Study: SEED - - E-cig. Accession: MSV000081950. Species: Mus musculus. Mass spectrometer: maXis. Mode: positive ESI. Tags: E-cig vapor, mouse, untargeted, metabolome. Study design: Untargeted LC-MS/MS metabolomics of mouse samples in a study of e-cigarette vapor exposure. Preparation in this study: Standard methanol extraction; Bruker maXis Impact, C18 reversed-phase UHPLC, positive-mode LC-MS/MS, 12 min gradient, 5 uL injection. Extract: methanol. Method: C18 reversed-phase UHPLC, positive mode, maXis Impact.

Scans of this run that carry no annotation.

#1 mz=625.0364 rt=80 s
top (> 60 %): 622.029
mid (5–25 %): 540.006	623.032
low (≤ 5 %): 393.971	455.987	475.993	477.989	558.016

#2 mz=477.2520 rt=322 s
top (> 60 %): 449.258
high (25–60 %): 431.249	450.262
mid (5–25 %): 413.239	432.249	451.263
low (≤ 5 %): 395.222	467.270

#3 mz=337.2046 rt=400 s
top (> 60 %): 337.206
mid (5–25 %): 319.194
low (≤ 5 %): 320.195	335.192

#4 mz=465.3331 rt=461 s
top (> 60 %): 465.334
mid (5–25 %): 311.238

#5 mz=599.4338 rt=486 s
top (> 60 %): 337.205
mid (5–25 %): 319.194	338.210	355.214
low (≤ 5 %): 320.196	339.211	341.195	356.222

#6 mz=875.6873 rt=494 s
top (> 60 %): 449.337	467.350
high (25–60 %): 450.344
mid (5–25 %): 468.352	469.355
low (≤ 5 %): 451.353

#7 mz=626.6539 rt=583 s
top (> 60 %): 623.032	624.034
mid (5–25 %): 190.900	456.991	476.993	478.993	540.006	541.011	542.010	625.037
low (≤ 5 %): 284.811	289.942	331.953	394.977	415.978	559.017	560.024	622.028

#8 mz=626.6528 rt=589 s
top (> 60 %): 623.031	624.035
mid (5–25 %): 190.902	476.995	478.996	540.004	541.008	542.018	559.011	622.034	625.035
low (≤ 5 %): 245.940	292.931	414.985	560.017	623.957

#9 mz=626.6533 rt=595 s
top (> 60 %): 623.032	624.034
mid (5–25 %): 476.991	541.008	542.006	559.025	625.033
low (≤ 5 %): 190.900	331.951	394.971	413.970	414.977	456.988	477.990	478.997	540.003	560.025	622.032

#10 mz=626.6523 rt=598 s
top (> 60 %): 623.033	624.035
mid (5–25 %): 478.990	541.008	542.010	559.019	625.036
low (≤ 5 %): 190.904	291.937	331.951	332.955	351.951	394.978	413.977	415.971	456.992	476.994	540.005

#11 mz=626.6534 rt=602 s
top (> 60 %): 623.033	624.034
mid (5–25 %): 190.900	478.996	541.008	542.014	559.015	625.039
low (≤ 5 %): 287.948	393.968	394.971	413.983	456.992	476.989	477.986	479.980	540.006	622.035

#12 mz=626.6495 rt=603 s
top (> 60 %): 623.033	624.034
mid (5–25 %): 190.902	478.995	541.006	542.013	559.018	625.032
low (≤ 5 %): 289.939	354.955	394.968	416.972	456.992	476.994	479.998	540.004	560.020	622.029

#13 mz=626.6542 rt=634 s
top (> 60 %): 623.031	624.036
mid (5–25 %): 190.902	191.901	351.960	456.993	478.993	541.012	542.008	559.022	625.040
low (≤ 5 %): 208.914	393.968	395.971	475.992	477.997	540.009	622.028

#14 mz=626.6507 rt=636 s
top (> 60 %): 623.032	624.034
mid (5–25 %): 190.901	478.989	541.011	542.011	622.031	625.036
low (≤ 5 %): 352.960	394.968	415.969	477.988	540.004	559.014
